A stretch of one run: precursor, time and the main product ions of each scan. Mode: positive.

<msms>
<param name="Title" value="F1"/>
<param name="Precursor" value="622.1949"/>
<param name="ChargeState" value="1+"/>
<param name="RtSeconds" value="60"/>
<mz>205.0973 189.0741 188.0706 146.0601 136.0617</mz>
<RelativeIntensity>0.54 0.05 1.00 0.12 0.05</RelativeIntensity>
</msms>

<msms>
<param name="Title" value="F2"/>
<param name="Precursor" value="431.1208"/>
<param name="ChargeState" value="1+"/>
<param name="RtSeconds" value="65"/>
<mz>431.1205 345.0907 344.0889 342.0727 330.0069 327.0623 311.9970 310.1000 301.0460 275.0296 266.0444 258.0039 248.0343 243.0581 242.0327 224.0230 189.1234 70.0654</mz>
<RelativeIntensity>1.00 0.07 0.90 0.08 0.20 0.05 0.06 0.09 0.30 0.07 0.13 0.11 0.09 0.06 0.05 0.19 0.16 0.13</RelativeIntensity>
</msms>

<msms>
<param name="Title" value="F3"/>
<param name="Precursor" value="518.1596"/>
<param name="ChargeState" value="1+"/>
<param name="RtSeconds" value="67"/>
<mz>518.1592 343.1305 342.1273 299.0828 273.0686 256.0427 190.0499 162.0549 114.0663 70.0654</mz>
<RelativeIntensity>0.20 0.07 1.00 0.09 0.05 0.06 0.69 0.12 0.04 0.05</RelativeIntensity>
</msms>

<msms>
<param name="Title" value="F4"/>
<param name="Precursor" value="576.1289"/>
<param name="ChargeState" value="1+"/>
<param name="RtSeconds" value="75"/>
<mz>415.0814 398.0737 397.0708 353.0813 345.1121 327.1013 272.0436 269.0737 255.0369 254.0334 236.0230 228.0544 218.0114 211.0472 210.0438 192.0331</mz>
<RelativeIntensity>0.30 0.06 0.74 0.07 0.05 0.30 0.06 0.04 0.04 1.00 0.57 0.21 0.04 0.03 0.99 0.29</RelativeIntensity>
</msms>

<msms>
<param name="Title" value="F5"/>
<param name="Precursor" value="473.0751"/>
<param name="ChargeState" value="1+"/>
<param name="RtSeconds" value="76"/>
<mz>413.0426 343.0738 341.0577 340.0503 328.0499 327.0423 326.0653 325.0630 310.0389 297.1373 268.0416 250.0274 226.0161 225.0317 208.0056 150.9842 118.0651 105.0334</mz>
<RelativeIntensity>0.05 0.20 0.04 0.04 0.11 0.04 0.08 1.00 0.05 0.06 0.07 0.15 0.11 0.17 0.44 0.04 0.50 0.12</RelativeIntensity>
</msms>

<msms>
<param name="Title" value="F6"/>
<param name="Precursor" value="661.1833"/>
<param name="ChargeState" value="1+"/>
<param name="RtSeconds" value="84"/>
<mz>482.1230 438.1341 321.0761 277.0856 260.0800 260.0557 259.0752 224.0594 218.0495 210.0442 206.0487 192.0340 188.0385 160.0283 142.0175 134.0126 116.0019 97.9914</mz>
<RelativeIntensity>0.33 0.11 0.09 0.69 0.04 0.08 1.00 0.06 0.05 0.04 0.16 0.07 0.04 0.11 0.06 0.07 0.07 0.04</RelativeIntensity>
</msms>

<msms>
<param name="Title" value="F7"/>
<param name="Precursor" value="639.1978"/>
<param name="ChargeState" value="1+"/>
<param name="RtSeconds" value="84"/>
<mz>460.1391 416.1491 299.0909 273.1118 256.0811 255.1014 238.0741 237.0910 214.0752 196.0642 188.0594 170.0485 160.0282 142.0177 134.0125 130.0495 116.0020 97.9913</mz>
<RelativeIntensity>0.40 0.14 0.08 0.23 0.06 1.00 0.07 0.37 0.09 0.04 0.08 0.06 0.10 0.05 0.08 0.04 0.11 0.07</RelativeIntensity>
</msms>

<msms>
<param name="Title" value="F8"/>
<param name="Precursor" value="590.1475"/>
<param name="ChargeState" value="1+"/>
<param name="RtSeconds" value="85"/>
<mz>327.0393 326.0373 308.0264 287.1011 261.0308 260.0212 233.0366 232.0282 130.0500</mz>
<RelativeIntensity>0.07 1.00 0.30 0.03 0.10 0.06 0.10 0.03 0.06</RelativeIntensity>
</msms>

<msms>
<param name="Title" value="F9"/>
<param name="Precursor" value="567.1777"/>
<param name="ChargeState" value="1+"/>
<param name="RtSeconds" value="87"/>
<mz>567.1776 479.1944 395.1282 344.1282 303.0729 277.0856 260.0838 260.0547 259.0752 224.0595 218.0492 206.0489 192.0331 160.0282 142.0174 134.0124 130.0500 116.0019</mz>
<RelativeIntensity>0.07 0.05 0.04 0.19 0.25 0.73 0.04 0.05 1.00 0.05 0.05 0.12 0.11 0.14 0.09 0.05 0.05 0.07</RelativeIntensity>
</msms>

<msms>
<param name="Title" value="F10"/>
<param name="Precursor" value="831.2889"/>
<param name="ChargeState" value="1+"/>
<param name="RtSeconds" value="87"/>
<mz>567.1768 523.1857 479.1967 395.1280 344.1283 277.0856 260.0839 260.0556 259.0752 227.0708 224.0591 206.0489 192.0332 160.0282 142.0176 134.0124 116.0020</mz>
<RelativeIntensity>0.19 0.04 0.06 0.03 0.16 0.73 0.03 0.05 1.00 0.04 0.03 0.09 0.08 0.10 0.05 0.03 0.03</RelativeIntensity>
</msms>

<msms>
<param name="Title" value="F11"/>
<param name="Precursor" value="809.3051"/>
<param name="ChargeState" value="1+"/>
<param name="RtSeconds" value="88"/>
<mz>567.1774 545.1932 457.2107 344.1280 322.1431 277.0859 273.1117 259.0753 255.1016 237.0909 227.0704 206.0491 192.0332 160.0281 142.0174 134.0126 130.0500 116.0018</mz>
<RelativeIntensity>0.10 0.30 0.08 0.19 0.18 0.81 0.11 1.00 0.49 0.14 0.12 0.07 0.10 0.16 0.07 0.07 0.12 0.07</RelativeIntensity>
</msms>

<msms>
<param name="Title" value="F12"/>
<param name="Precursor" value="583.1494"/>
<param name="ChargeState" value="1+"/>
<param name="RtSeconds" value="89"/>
<mz>411.1015 361.0840 360.1011 319.0375 307.0370 293.0578 291.0412 276.0273 275.0466 274.0395 273.0320 235.0235 234.0212 232.0422 208.0055 175.0165 157.9899 130.0499</mz>
<RelativeIntensity>0.05 0.11 0.08 0.27 0.51 0.69 0.04 0.06 0.59 0.36 0.15 0.05 1.00 0.19 0.14 0.09 0.14 0.07</RelativeIntensity>
</msms>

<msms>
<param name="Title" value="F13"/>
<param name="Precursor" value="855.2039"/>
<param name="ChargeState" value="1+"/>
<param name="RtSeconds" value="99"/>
<mz>592.0994 591.0960 511.1400 467.1497 344.9967 339.0873 326.0373 321.0760 283.0481 277.0856 265.0373 260.0822 260.0571 259.0751 206.0488 116.0018</mz>
<RelativeIntensity>0.04 0.26 0.13 0.09 0.04 0.05 0.04 0.16 0.07 0.70 0.05 0.04 0.10 1.00 0.09 0.03</RelativeIntensity>
</msms>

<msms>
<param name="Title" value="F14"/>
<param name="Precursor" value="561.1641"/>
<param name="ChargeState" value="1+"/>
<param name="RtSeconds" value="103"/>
<mz>389.1145 319.0363 307.0370 293.0579 285.0533 275.0467 274.0392 271.0731 269.0585 253.0631 243.0436 234.0209 232.0424 212.0363 186.0216 173.9853 157.9906 130.0499</mz>
<RelativeIntensity>0.11 0.29 0.55 0.59 0.63 0.57 0.70 0.64 0.09 0.35 0.10 1.00 0.21 0.57 0.09 0.10 0.21 0.22</RelativeIntensity>
</msms>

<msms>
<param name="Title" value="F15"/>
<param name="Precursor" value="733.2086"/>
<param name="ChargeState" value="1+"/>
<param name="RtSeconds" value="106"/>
<mz>654.0999 545.1897 491.0748 344.1277 322.1461 306.0639 299.0915 277.0855 273.1122 259.0750 255.1012 237.0906 227.0705 206.0496 160.0282 134.0120 116.0016 114.0667</mz>
<RelativeIntensity>0.07 0.38 0.08 0.11 0.18 0.35 0.09 0.78 0.26 0.92 1.00 0.40 0.09 0.14 0.12 0.09 0.11 0.07</RelativeIntensity>
</msms>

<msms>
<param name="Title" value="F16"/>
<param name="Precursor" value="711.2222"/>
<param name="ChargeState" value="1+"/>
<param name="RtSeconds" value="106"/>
<mz>523.2073 479.2183 435.2278 340.1554 323.1256 322.1434 299.0908 273.1118 256.0828 255.1013 237.0909 227.0703 214.0746 188.0593 160.0280 134.0123 116.0018 97.9911</mz>
<RelativeIntensity>0.27 0.07 0.07 0.07 0.12 0.27 0.12 0.20 0.06 1.00 0.36 0.11 0.05 0.05 0.09 0.07 0.09 0.05</RelativeIntensity>
</msms>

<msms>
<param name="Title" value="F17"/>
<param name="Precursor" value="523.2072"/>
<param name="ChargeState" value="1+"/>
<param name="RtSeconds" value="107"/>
<mz>523.2085 323.1278 322.1433 305.1155 281.0901 273.1129 255.1015 237.0910 227.0706 196.0645 188.0594 175.0790 160.0279 142.0174 134.0123 130.0500 116.0020 97.9913</mz>
<RelativeIntensity>0.08 0.11 0.33 0.07 0.08 0.19 1.00 0.36 0.10 0.07 0.12 0.09 0.15 0.08 0.13 0.10 0.16 0.08</RelativeIntensity>
</msms>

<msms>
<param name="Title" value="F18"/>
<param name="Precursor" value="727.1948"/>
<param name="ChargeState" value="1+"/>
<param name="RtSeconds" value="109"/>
<mz>367.1314 339.1005 285.0529 271.0734 269.0581 253.0634 212.0369 175.0787 89.9639 86.0603 72.0425</mz>
<RelativeIntensity>0.09 0.09 0.55 1.00 0.09 0.40 0.65 0.09 0.06 0.09 0.05</RelativeIntensity>
</msms>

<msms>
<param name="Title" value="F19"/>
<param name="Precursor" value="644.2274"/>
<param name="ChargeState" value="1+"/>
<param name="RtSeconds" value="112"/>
<mz>266.1195 265.1157 248.0897 214.0872 192.1052 175.0788</mz>
<RelativeIntensity>0.05 1.00 0.07 0.50 0.10 0.13</RelativeIntensity>
</msms>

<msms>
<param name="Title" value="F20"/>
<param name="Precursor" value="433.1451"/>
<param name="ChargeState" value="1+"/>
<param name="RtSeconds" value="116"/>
<mz>179.0702 137.0597 61.0401</mz>
<RelativeIntensity>0.12 0.25 1.00</RelativeIntensity>
</msms>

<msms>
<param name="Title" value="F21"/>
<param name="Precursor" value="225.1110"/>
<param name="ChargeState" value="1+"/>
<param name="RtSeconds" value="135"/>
<mz>225.1092 207.1009 189.0908 179.1059 179.0702 165.0910 161.0961 147.0804 143.0855 133.1011 119.0855 117.0699 111.0441 107.0490 105.0700 95.0490 91.0543 79.0544</mz>
<RelativeIntensity>1.00 0.34 0.39 0.23 0.22 0.31 0.95 0.48 0.19 0.30 0.55 0.17 0.16 0.15 0.23 0.15 0.28 0.15</RelativeIntensity>
</msms>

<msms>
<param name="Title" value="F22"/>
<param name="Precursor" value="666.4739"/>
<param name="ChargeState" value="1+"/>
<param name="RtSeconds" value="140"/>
<mz>383.1008 229.0385 221.1369 220.1333 154.0867 86.0966 84.0809 70.0655</mz>
<RelativeIntensity>0.03 0.04 0.12 1.00 0.04 0.03 0.46 0.04</RelativeIntensity>
</msms>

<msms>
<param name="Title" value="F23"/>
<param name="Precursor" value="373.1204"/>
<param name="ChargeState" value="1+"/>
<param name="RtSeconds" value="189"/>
<mz>373.1219 326.1137 325.1630 324.1607 323.1577 322.1546 271.0694 248.1261 247.1227 243.0587 223.1141 222.1107 221.1074 219.0917 208.0949 207.0916 195.0914 84.0808</mz>
<RelativeIntensity>0.20 0.05 0.03 0.19 0.14 0.34 0.06 0.03 0.08 0.04 0.24 0.44 1.00 0.04 0.03 0.12 0.06 0.15</RelativeIntensity>
</msms>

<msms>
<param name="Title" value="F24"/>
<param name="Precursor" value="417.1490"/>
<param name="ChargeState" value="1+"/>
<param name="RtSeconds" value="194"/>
<mz>417.1502 368.1880 367.1846 366.1816 271.0696 248.1264 247.1229 223.1143 222.1109 221.1076 207.0887 205.1225 172.0970 159.1169</mz>
<RelativeIntensity>0.15 0.15 0.09 0.20 0.09 0.05 0.10 0.24 0.48 1.00 0.04 0.06 0.07 0.04</RelativeIntensity>
</msms>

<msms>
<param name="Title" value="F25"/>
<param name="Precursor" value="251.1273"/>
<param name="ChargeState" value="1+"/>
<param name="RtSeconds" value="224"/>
<mz>251.1254 233.1174 215.1066 205.1220 191.1065 187.1118 173.0960 149.0961 149.0598 145.1012 131.0854 121.1012 105.0698 93.0699 91.0542 85.0285 81.0700 79.0544</mz>
<RelativeIntensity>0.99 0.26 0.14 0.14 0.19 0.20 0.15 0.13 0.26 0.18 0.16 0.17 0.13 0.17 0.13 1.00 0.18 0.12</RelativeIntensity>
</msms>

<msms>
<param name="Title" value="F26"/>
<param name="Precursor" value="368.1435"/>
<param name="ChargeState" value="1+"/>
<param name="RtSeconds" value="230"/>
<mz>368.1440 349.2293 331.2180 288.1590 279.0943 253.0793 221.1077 210.0375 207.1009 203.0704 192.1019 137.0594 134.0684 133.0648 119.0855 105.0700 103.0390 85.0284</mz>
<RelativeIntensity>0.33 0.05 0.07 0.12 0.06 0.36 0.09 0.05 0.03 0.23 0.14 0.03 0.04 1.00 0.03 0.04 0.06 0.03</RelativeIntensity>
</msms>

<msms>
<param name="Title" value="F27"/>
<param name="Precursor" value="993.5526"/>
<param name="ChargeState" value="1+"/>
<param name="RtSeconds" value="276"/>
<mz>431.2423 291.2310 274.2239 273.2208 256.2134 255.2104 199.1479 159.0285 147.1166 145.1011 141.0182 61.0400</mz>
<RelativeIntensity>0.09 0.09 0.04 0.51 0.04 0.55 0.03 0.04 0.04 0.04 0.16 1.00</RelativeIntensity>
</msms>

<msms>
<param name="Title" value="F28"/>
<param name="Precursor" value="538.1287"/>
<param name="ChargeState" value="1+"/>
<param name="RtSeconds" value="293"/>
<mz>538.1294 363.1009 362.0973 361.2335 200.0679 199.0210 181.0104 156.0782 114.0662</mz>
<RelativeIntensity>0.04 0.04 1.00 0.03 0.72 0.29 0.07 0.06 0.03</RelativeIntensity>
</msms>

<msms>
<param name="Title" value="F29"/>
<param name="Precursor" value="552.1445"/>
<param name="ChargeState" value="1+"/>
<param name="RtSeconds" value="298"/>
<mz>454.2927 377.1166 376.1128 315.1951 297.1844 232.9742 215.0881 214.0840 199.0213 114.0661 69.0699 66.0319</mz>
<RelativeIntensity>0.06 0.05 1.00 0.04 0.05 0.03 0.04 0.71 0.20 0.03 0.03 0.16</RelativeIntensity>
</msms>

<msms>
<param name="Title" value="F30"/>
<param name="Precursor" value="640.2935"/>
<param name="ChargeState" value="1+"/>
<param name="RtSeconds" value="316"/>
<mz>566.1114 465.2840 464.2826 339.2668 321.2566 208.0643 201.1637 197.0811 187.1482 175.1478 161.1329 149.1330 126.0219 121.1008 107.0854 50.0079</mz>
<RelativeIntensity>0.06 0.09 1.00 0.17 0.06 0.09 0.09 0.15 0.05 0.06 0.04 0.07 0.32 0.04 0.05 0.03</RelativeIntensity>
</msms>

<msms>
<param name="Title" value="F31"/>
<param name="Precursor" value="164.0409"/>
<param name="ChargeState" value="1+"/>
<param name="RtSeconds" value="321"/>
<mz>164.0410 147.0472 141.0249 140.0300 139.9826 139.0293 135.0074 122.0272 119.0164 116.9969 106.0368 105.0695 105.0333 100.0756 100.0245 84.9598 76.0216 56.9653</mz>
<RelativeIntensity>0.41 0.17 1.00 0.12 0.07 0.10 0.08 0.10 0.04 0.07 0.03 0.03 0.21 0.08 0.08 0.17 0.03 0.11</RelativeIntensity>
</msms>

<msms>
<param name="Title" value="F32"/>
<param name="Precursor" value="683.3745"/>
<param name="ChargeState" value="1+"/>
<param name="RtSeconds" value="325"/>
<mz>449.2525 429.2985 411.2915 273.2209 256.2139 255.2105 173.1317 159.1169 147.1170 145.1009</mz>
<RelativeIntensity>0.14 0.04 0.05 0.27 0.05 1.00 0.05 0.04 0.05 0.04</RelativeIntensity>
</msms>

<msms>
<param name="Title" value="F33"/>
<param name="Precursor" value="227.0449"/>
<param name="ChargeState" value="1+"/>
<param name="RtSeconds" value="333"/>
<mz>186.0187 181.0132 163.0026 162.0074 161.9695 144.9920 135.0077 120.9809 119.9969 117.9794 116.9971 114.0661 102.9702 101.9862 98.9864 84.9597</mz>
<RelativeIntensity>0.05 0.14 1.00 0.05 0.06 0.28 0.16 0.04 0.06 0.05 0.14 0.13 0.09 0.07 0.08 0.42</RelativeIntensity>
</msms>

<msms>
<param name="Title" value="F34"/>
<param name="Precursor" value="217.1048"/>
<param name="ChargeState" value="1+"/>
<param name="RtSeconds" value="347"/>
<mz>217.1046 176.9716 176.9534 171.9474 170.9845 162.2032 153.9369 152.9739 151.9390 149.9960 135.9260 135.0078 121.1004 116.9970 98.9868 89.9639 74.9309 70.0726</mz>
<RelativeIntensity>1.00 0.03 0.02 0.03 0.24 0.02 0.20 0.29 0.02 0.03 0.05 0.16 0.02 0.11 0.10 0.03 0.02 0.02</RelativeIntensity>
</msms>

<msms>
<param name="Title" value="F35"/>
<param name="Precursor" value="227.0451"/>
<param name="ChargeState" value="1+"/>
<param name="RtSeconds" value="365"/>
<mz>186.0184 181.0131 163.9649 163.0026 162.0075 161.9697 144.9920 135.0076 120.9807 119.9965 117.9797 116.9970 114.9565 114.0661 102.9702 101.9862 98.9866 84.9597</mz>
<RelativeIntensity>0.06 0.15 0.04 1.00 0.07 0.10 0.25 0.15 0.05 0.05 0.06 0.13 0.04 0.06 0.10 0.07 0.11 0.42</RelativeIntensity>
</msms>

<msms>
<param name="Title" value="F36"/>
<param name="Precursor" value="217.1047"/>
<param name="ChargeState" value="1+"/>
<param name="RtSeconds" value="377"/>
<mz>217.1049 176.9721 175.9898 171.9478 170.9843 153.9367 153.0184 152.9739 151.9399 144.0079 135.9261 135.0076 134.9631 125.0958 116.9970 98.9865 74.9311</mz>
<RelativeIntensity>1.00 0.04 0.03 0.02 0.38 0.18 0.02 0.46 0.08 0.02 0.08 0.28 0.04 0.02 0.20 0.12 0.10</RelativeIntensity>
</msms>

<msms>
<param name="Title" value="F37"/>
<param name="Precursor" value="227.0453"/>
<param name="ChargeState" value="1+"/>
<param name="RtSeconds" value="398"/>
<mz>181.0134 163.9652 163.0027 162.0074 161.9697 144.9921 135.0078 119.9970 119.9752 117.9797 116.9971 116.9723 114.9563 114.0662 102.9703 101.9864 98.9867 84.9598</mz>
<RelativeIntensity>0.14 0.08 1.00 0.05 0.21 0.24 0.15 0.05 0.05 0.16 0.14 0.07 0.08 0.08 0.10 0.06 0.10 0.36</RelativeIntensity>
</msms>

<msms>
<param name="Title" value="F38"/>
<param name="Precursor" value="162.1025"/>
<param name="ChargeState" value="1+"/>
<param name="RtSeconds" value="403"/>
<mz>162.1017 147.0474 141.0248 140.9724 140.0296 135.0074 116.9972 107.0289 106.0368 105.0334 102.0550 98.0236 89.0185 84.9598 77.0131 61.0401 56.9653</mz>
<RelativeIntensity>0.22 0.04 0.15 0.03 0.10 0.08 0.07 0.17 0.04 0.58 0.03 1.00 0.13 0.14 0.04 0.11 0.09</RelativeIntensity>
</msms>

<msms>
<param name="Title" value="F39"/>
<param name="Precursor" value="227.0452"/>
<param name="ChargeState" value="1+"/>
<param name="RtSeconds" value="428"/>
<mz>181.0133 163.9651 163.0026 161.9697 144.9920 139.9879 135.0076 132.9667 119.9752 118.9673 117.9797 116.9971 116.9719 115.9642 114.9563 102.9701 98.9865 84.9598</mz>
<RelativeIntensity>0.13 0.19 1.00 0.57 0.28 0.09 0.16 0.15 0.17 0.08 0.46 0.13 0.20 0.12 0.20 0.10 0.11 0.47</RelativeIntensity>
</msms>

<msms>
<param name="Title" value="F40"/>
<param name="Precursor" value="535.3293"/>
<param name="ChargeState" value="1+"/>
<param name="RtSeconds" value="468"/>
<mz>419.2359 363.1724 351.2804 307.1081 251.0464 186.0824 65.0586 57.0704 52.0260</mz>
<RelativeIntensity>0.51 1.00 0.07 0.82 0.55 0.07 0.05 0.10 0.06</RelativeIntensity>
</msms>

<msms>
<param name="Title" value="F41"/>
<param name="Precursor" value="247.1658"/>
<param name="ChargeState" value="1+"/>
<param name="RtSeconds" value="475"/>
<mz>182.9710 164.9601 163.0028 159.9818 152.9603 138.9807 136.9641 135.9576 134.9860 124.0869 120.9704 109.9547 91.0543 84.0446 61.0401</mz>
<RelativeIntensity>0.49 0.04 0.04 0.04 0.05 0.30 0.03 0.05 0.12 1.00 0.04 0.05 0.04 0.03 0.03</RelativeIntensity>
</msms>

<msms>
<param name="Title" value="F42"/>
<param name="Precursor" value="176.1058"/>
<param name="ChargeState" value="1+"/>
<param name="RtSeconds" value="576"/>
<mz>153.9375 148.0860 136.0986 136.0871 136.0481 135.0908 135.0791 135.0551 135.0028 134.0713</mz>
<RelativeIntensity>0.06 0.05 0.08 0.06 1.00 0.11 0.20 0.06 0.07 0.21</RelativeIntensity>
</msms>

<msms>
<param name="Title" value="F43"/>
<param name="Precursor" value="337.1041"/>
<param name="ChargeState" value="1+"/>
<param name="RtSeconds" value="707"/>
<mz>337.1045 289.7170 230.2461 226.9513 158.9644 91.9798 90.9767 82.9447 80.9480</mz>
<RelativeIntensity>1.00 0.05 0.05 0.05 0.27 0.06 0.59 0.16 0.08</RelativeIntensity>
</msms>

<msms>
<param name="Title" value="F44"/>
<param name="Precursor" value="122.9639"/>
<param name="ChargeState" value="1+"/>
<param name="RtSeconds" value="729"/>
<mz>88.0231 79.0180 70.0128 56.9652</mz>
<RelativeIntensity>0.58 1.00 0.12 0.31</RelativeIntensity>
</msms>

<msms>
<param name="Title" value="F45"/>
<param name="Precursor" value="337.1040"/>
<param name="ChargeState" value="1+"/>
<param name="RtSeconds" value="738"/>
<mz>337.1042 320.8964 314.8174 308.8082 295.9019 286.8814 268.8707 267.9071 253.8812 252.8969 249.8968 243.8750 224.9020 178.9748 160.9645 150.9801 132.9694 116.9746</mz>
<RelativeIntensity>1.00 0.11 0.10 0.13 0.20 0.15 0.33 0.15 0.11 0.22 0.14 0.18 0.31 0.64 0.54 0.19 0.50 0.20</RelativeIntensity>
</msms>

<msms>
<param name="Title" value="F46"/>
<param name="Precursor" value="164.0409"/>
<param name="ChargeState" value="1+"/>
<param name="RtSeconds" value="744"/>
<mz>164.0412 141.0249 140.9719 140.0298 139.9821 139.0295 135.0076 120.9809 119.9751 118.9673 116.9971 116.9660 105.0329 102.9702 98.9864 84.9597 61.0400 56.9652</mz>
<RelativeIntensity>0.38 1.00 0.07 0.06 0.20 0.08 0.35 0.13 0.08 0.11 0.20 0.10 0.09 0.18 0.09 0.70 0.10 0.06</RelativeIntensity>
</msms>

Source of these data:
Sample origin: Homo sapiens
MS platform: Q Exactive
Run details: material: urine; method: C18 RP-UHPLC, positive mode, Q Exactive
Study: IIN - Seed Urine Data
Keywords: Urine, Diabetes, Human
